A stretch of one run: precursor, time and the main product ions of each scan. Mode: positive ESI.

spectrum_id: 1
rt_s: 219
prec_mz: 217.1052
125.909   43
139.075   43
143.080   27
157.061   42
169.990   38
187.118   42
193.016   53
198.131   25
217.105   100

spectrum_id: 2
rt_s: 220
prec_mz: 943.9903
185.160   11
223.086   10
384.908   10
399.001   13
464.767   10
617.259   14
619.271   14
654.230   11
660.142   10
671.158   12
788.652   11
793.550   13
851.307   10
943.994   100

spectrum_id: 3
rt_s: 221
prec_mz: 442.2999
117.091   38
123.021   47
123.041   43
137.057   36
147.105   43
173.120   60
173.158   38
178.114   38
217.143   38
315.062   34
361.172   41
418.959   34
425.265   40
442.302   100

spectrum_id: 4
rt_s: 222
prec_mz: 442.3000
103.076   30
129.089   32
146.895   27
147.114   27
161.065   28
167.102   28
177.113   25
270.070   27
286.180   33
327.306   34
387.244   36
394.002   31
440.201   30
442.302   100

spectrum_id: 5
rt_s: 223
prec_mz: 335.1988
111.122   20
162.022   100
162.051   22
184.069   21
188.109   23
192.042   21
212.974   27
221.112   22
251.089   21
297.238   25
318.174   36
319.040   23
319.232   21
335.204   23

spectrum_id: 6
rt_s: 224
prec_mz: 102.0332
79.017   100
88.025   66
97.032   63
100.035   56

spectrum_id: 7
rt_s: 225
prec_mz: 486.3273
147.100   32
147.125   35
148.977   33
191.131   33
222.142   44
226.992   29
239.065   30
270.864   40
291.060   34
349.176   34
387.186   39
426.126   46
469.306   38
486.328   100

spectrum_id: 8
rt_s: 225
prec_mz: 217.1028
97.104   20
131.087   28
132.102   20
146.982   14
167.987   5
175.040   26
183.137   27
194.072   14
194.979   10
195.054   22
199.822   22
217.104   100

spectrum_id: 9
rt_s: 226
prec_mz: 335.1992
102.087   27
162.022   100
164.013   23
183.113   30
214.917   25
217.140   23
250.108   33
274.933   24
292.068   24
305.360   32
318.173   76
319.174   34
320.179   25
335.202   30

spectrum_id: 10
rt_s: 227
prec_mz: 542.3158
125.038   19
138.064   16
155.066   15
191.076   20
321.923   16
339.120   17
343.914   17
365.150   15
441.161   16
498.511   16
507.497   32
509.992   19
530.508   18
542.321   100

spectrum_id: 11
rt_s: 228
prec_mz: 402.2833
80.947   26
135.116   31
161.095   23
179.103   29
181.120   27
205.051   23
249.106   22
252.035   29
287.167   33
300.916   30
344.973   23
387.209   22
400.267   74
402.284   100

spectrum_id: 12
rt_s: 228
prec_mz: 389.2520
127.076   26
165.099   25
207.100   21
223.169   28
263.073   23
310.204   21
318.253   22
331.064   21
337.096   50
353.200   24
377.998   29
387.233   21
387.361   29
389.253   100

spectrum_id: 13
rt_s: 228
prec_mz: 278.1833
100.994   46
101.062   67
118.078   84
150.027   71
204.102   100
219.072   52
233.128   46
237.106   54
244.005   80
255.138   51
261.156   71
262.123   43
262.155   61

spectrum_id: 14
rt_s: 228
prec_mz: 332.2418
106.033   38
129.083   34
145.045   36
149.063   84
177.137   46
199.078   49
207.850   45
213.151   34
214.069   36
233.201   34
270.093   37
272.992   44
302.968   47
332.244   100

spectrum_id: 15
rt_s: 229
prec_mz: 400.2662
85.027   12
100.087   12
103.078   12
178.053   10
203.027   10
209.122   11
221.148   10
223.160   14
224.078   13
279.102   11
298.913   12
329.143   11
357.908   13
400.266   100

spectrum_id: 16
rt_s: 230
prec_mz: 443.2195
87.079   88
103.076   97
162.020   84
177.116   100
229.154   71
315.055   75
338.075   83
356.131   71
358.096   80
364.007   70
386.095   96
425.155   81
425.384   68
427.285   74

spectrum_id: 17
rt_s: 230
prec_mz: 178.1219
117.074   45
132.004   13
136.072   35
137.071   43
143.999   38
158.961   24
160.992   8
161.012   41
178.120   100

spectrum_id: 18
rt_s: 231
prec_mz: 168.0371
84.958   48
109.028   55
121.087   73
125.983   30
127.098   14
144.002   38
149.969   21
151.011   50
168.038   100

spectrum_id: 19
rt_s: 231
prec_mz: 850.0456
135.003   42
284.884   32
290.112   32
315.080   32
319.925   39
359.949   34
449.965   34
543.981   32
561.068   33
675.966   66
771.696   32
807.998   100
809.015   31
850.050   47

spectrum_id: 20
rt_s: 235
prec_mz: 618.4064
131.092   35
191.140   32
204.079   33
283.179   32
311.186   32
358.864   35
367.223   46
375.097   42
377.117   33
393.059   38
409.778   32
425.247   35
580.324   35
618.410   100

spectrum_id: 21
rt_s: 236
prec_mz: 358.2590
81.959   26
85.029   27
93.067   30
107.088   26
109.101   27
109.118   27
121.098   26
179.043   34
179.139   27
269.169   29
298.161   27
347.685   27
354.004   28
358.257   100

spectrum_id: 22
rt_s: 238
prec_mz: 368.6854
101.062   43
104.110   100
155.028   32
156.091   37
163.959   29
168.034   30
213.119   29
270.289   30
285.152   27
290.220   31
315.196   28
334.117   29
335.182   27
368.682   32

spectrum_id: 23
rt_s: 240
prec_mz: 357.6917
83.050   74
104.110   77
116.014   73
145.058   71
153.123   77
163.072   70
184.076   78
185.079   71
197.128   69
255.195   100
288.928   87
307.184   78
349.185   78
357.690   70

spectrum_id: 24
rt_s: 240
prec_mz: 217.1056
116.003   31
117.069   32
133.922   28
134.069   32
153.933   33
155.142   28
159.967   40
174.993   35
187.121   35
192.986   31
199.095   31
199.129   28
201.114   37
217.105   100

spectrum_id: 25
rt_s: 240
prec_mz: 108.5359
89.506   22
96.016   28
96.514   31
97.517   29
98.514   100

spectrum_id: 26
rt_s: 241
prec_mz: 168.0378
84.959   100
95.049   52
109.064   34
125.983   49
126.070   34
140.177   20
143.966   48
150.061   44
162.008   67

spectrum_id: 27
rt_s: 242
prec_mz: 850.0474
175.116   37
207.117   34
247.924   32
287.959   36
295.151   35
320.900   38
333.158   35
335.084   35
339.949   48
395.926   33
520.188   33
636.907   41
808.003   100
850.043   58

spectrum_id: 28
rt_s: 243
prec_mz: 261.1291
141.092   37
154.857   23
173.015   36
203.100   22
219.958   10
227.157   20
245.087   31
261.128   100

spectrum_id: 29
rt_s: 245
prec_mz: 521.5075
156.039   12
240.873   13
245.137   13
397.490   17
398.080   15
398.144   16
407.115   12
427.959   13
451.268   13
451.488   13
475.207   14
498.493   24
507.501   17
519.196   100

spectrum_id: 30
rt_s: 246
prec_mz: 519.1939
146.092   12
183.107   12
229.199   15
245.143   12
248.983   13
275.138   14
279.132   15
289.097   13
311.208   14
498.489   21
499.270   12
502.536   13
508.010   12
519.194   100

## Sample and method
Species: Homo sapiens
Acquired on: maXis
Sample: time: week 4; method: C18 positive ESI, maXis Q-TOF; clinical group: healthy; treatment: common beauty products applied; material: skin swab, Armpit
Project: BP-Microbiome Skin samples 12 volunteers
